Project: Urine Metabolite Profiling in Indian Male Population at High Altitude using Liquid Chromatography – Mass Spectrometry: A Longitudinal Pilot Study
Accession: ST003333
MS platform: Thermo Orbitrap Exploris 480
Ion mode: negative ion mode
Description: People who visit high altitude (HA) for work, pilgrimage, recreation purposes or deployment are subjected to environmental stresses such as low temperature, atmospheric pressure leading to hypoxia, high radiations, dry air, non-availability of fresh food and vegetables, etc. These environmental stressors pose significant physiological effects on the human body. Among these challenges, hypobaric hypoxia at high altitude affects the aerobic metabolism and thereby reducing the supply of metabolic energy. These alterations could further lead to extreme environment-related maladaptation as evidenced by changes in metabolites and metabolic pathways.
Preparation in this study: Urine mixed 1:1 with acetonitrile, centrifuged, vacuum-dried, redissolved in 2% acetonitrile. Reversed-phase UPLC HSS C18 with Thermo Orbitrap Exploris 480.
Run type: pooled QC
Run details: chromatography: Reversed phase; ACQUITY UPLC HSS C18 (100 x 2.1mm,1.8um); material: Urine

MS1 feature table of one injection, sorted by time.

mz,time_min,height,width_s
877.3673,7.58,5.0e6,5
789.3154,7.58,4.4e6,5
799.4460,7.58,4.1e6,4
334.1940,7.58,4.1e6,14
871.3566,7.58,3.2e6,4
897.4454,7.58,3.2e6,5
112.0514,7.58,3.1e6,92
368.1523,7.58,3.1e6,7
372.1471,7.58,2.4e6,10
921.4816,7.58,2.3e6,4
315.0896,7.58,2.3e6,17
101.0242,7.58,2.2e6,7
455.2269,7.60,1.8e7,6
287.1489,7.60,1.6e7,5
695.3082,7.60,8.6e6,4
879.4722,7.60,8.3e6,4
855.4352,7.60,8.2e6,6
715.3157,7.60,6.6e6,5
899.4613,7.60,6.2e6,5
811.4454,7.60,6.0e6,6
860.4228,7.60,5.2e6,5
267.1591,7.60,4.7e6,4
673.2146,7.60,4.2e6,6
295.1174,7.60,3.5e6,7
953.5083,7.60,3.5e6,6
764.3293,7.60,2.7e6,4
873.3722,7.60,2.7e6,5
394.1677,7.61,7.1e6,6
375.1467,7.61,4.5e6,8
358.1680,7.61,4.5e6,5
624.2284,7.61,4.3e6,4
400.1784,7.61,4.0e6,4
469.2061,7.61,3.8e6,11
739.3157,7.61,3.6e6,5
857.3779,7.61,3.1e6,5
449.2373,7.61,3.1e6,11
833.3416,7.61,3.0e6,5
599.2145,7.61,2.5e6,5
643.2770,7.61,2.4e6,8
823.4460,7.61,2.2e6,4
553.1366,7.61,1.9e6,9
350.0689,7.63,6.4e6,8
236.0245,7.63,6.0e6,36
251.0373,7.63,5.9e6,8
417.2476,7.63,5.8e6,6
298.1649,7.63,4.1e6,5
783.3783,7.63,2.6e6,8
379.1746,7.63,2.3e6,19
703.3522,7.63,2.2e6,5
499.2529,7.63,2.1e6,10
405.1305,7.63,1.9e6,7
457.2061,7.65,1.6e7,17
607.3465,7.65,8.8e6,7
621.3257,7.65,5.3e6,4
355.2476,7.65,5.3e6,6
781.3628,7.65,5.2e6,6
455.1729,7.65,3.4e6,4
342.1729,7.65,3.0e6,4
377.2164,7.65,2.9e6,14
715.3517,7.65,2.8e6,4
209.1175,7.65,1.9e6,11
505.2633,7.65,1.9e6,7
183.1383,7.66,1.0e7,6
234.1126,7.66,1.0e7,4
448.3049,7.66,1.0e7,3
387.1646,7.66,8.9e6,4
311.1964,7.66,8.6e6,5
639.2458,7.66,8.1e6,6
779.3466,7.66,8.0e6,4
433.2425,7.66,7.0e6,5
755.3829,7.66,5.4e6,5
353.1955,7.66,5.0e6,17
481.2055,7.66,2.2e6,10
413.2527,7.66,2.0e6,28
425.1800,7.68,1.6e7,6
819.3780,7.68,1.6e7,4
445.2062,7.68,1.2e7,13
285.1697,7.68,1.2e7,13
427.1778,7.68,7.5e6,6
319.1750,7.68,6.8e6,5
767.3830,7.68,6.0e6,6
349.2006,7.68,5.6e6,5
439.1955,7.68,5.1e6,5
364.1783,7.68,4.3e6,9
509.2372,7.68,3.7e6,5
429.2476,7.68,2.0e6,36
307.1175,7.68,1.9e6,5
823.4095,7.70,1.2e7,4
257.1749,7.70,8.1e6,4
391.1747,7.70,7.4e6,5
611.3778,7.70,4.7e6,9
395.2422,7.70,2.8e6,35
419.1331,7.70,2.2e6,5
229.1436,7.71,1.4e7,8
827.4408,7.71,1.3e7,4
365.1955,7.71,7.1e6,10
347.1697,7.71,6.8e6,6
381.1540,7.71,4.9e6,6
771.4145,7.71,4.8e6,4
499.2894,7.71,4.7e6,5
